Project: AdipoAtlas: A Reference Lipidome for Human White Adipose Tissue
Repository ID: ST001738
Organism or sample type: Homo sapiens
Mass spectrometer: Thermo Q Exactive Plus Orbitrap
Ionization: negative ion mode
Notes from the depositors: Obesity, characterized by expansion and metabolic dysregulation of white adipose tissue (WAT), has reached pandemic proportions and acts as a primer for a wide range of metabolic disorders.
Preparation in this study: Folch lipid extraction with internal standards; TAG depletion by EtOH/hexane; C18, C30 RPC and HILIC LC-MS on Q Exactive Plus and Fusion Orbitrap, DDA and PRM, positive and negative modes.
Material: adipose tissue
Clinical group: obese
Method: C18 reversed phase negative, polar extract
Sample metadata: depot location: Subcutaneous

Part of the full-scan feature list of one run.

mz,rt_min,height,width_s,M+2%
924.556,18.59,8.2e4,15,-
1261.814,18.59,4.7e4,11,33
925.598,18.59,4.1e4,12,-
762.565,18.60,9.4e5,14,11
906.584,18.60,7.9e4,13,-
898.541,18.60,5.7e4,15,-
134.865,18.65,9.8e5,8,-
674.513,18.67,6.5e4,10,-
728.550,18.67,4.1e4,11,-
706.531,18.67,3.8e4,11,-
681.511,18.68,2.4e5,13,10
768.516,18.68,1.7e5,12,16
707.527,18.68,1.3e5,11,12
768.554,18.68,1.1e5,12,13
680.515,18.68,7.3e4,12,-
836.503,18.68,5.8e4,12,-
116.921,18.68,4.9e4,22,-
815.628,18.68,3.8e4,19,-
159.975,18.69,5.0e4,24,-
653.492,18.69,4.7e4,10,-
158.975,18.70,4.0e5,23,-
100.933,18.70,1.9e5,41,-
134.866,18.73,3.2e5,6,-
753.553,18.73,7.0e4,10,-
820.538,18.73,6.9e4,11,-
880.502,18.73,3.9e4,11,-
818.532,18.76,4.8e5,11,-
752.550,18.76,3.9e5,11,-
776.560,18.76,2.1e5,12,-
886.519,18.76,1.6e5,12,-
954.506,18.76,8.9e4,11,16
790.597,18.83,4.3e5,17,13
1235.799,18.83,9.9e4,10,-
160.976,18.83,8.8e4,15,-
859.588,18.83,4.1e4,14,-
764.582,18.86,2.2e5,18,13
840.613,18.86,1.4e5,23,-
662.573,18.86,1.0e5,11,-
858.584,18.86,8.1e4,16,-
882.584,18.86,7.4e4,15,-
610.541,18.87,8.7e5,10,8
600.513,18.87,1.5e5,10,28
770.571,18.87,4.7e4,13,-
950.571,18.87,3.7e4,11,-
926.572,18.87,3.5e4,15,-
814.597,18.88,4.1e5,16,-
238.932,18.88,1.2e5,21,-
582.881,18.88,6.8e4,19,-
627.532,18.88,6.5e4,15,-
832.569,18.88,4.2e4,16,-
446.906,18.89,1.8e5,22,-
232.915,18.89,4.4e4,19,-
508.876,18.89,3.9e4,20,-
384.935,18.90,3.4e5,21,-
368.889,18.90,5.7e4,18,-
440.889,18.90,4.6e4,22,-
430.928,18.90,4.5e4,21,-
514.893,18.91,1.2e5,20,-
374.906,18.91,7.2e4,19,-
520.910,18.93,1.2e5,17,-
442.894,18.93,5.7e4,17,-
322.904,18.93,6.0e4,20,-
135.010,18.94,6.3e4,48,-
160.976,18.95,1.1e5,8,-
882.623,18.95,5.7e4,14,-
726.544,18.96,5.2e5,12,11
794.532,18.96,1.0e5,11,13
254.917,18.96,8.5e4,24,-
862.519,18.96,4.6e4,10,-
240.929,18.96,4.0e4,20,-
378.918,18.97,3.3e5,25,-
452.923,18.97,2.1e5,20,-
306.919,18.97,1.3e5,22,-
588.898,18.97,5.7e4,17,-
300.902,18.97,4.2e4,19,-
650.868,18.97,3.8e4,14,-
308.916,18.99,4.6e4,21,-
134.865,19.01,8.8e5,6,-
688.588,19.01,1.6e5,13,-
640.552,19.01,4.6e4,10,-
636.557,19.02,6.7e5,11,9
626.528,19.02,1.2e5,10,-
794.570,19.02,4.9e4,11,-
653.547,19.04,3.7e4,11,-
800.581,19.04,3.7e4,11,-
714.544,19.04,3.6e4,14,-
134.865,19.07,7.7e5,8,-
816.613,19.08,1.2e5,15,-
991.634,19.08,1.1e5,12,16
1059.621,19.08,5.1e4,12,-
748.528,19.09,5.9e4,10,-
923.647,19.10,2.7e5,12,17
722.513,19.10,2.2e5,10,13
940.680,19.11,1.3e5,9,24
858.623,19.11,1.0e5,29,15
1008.667,19.12,4.4e4,8,-
966.695,19.12,4.3e4,11,-
1007.589,19.14,3.8e4,15,-
939.603,19.17,8.9e4,16,17
872.619,19.18,1.2e5,14,-
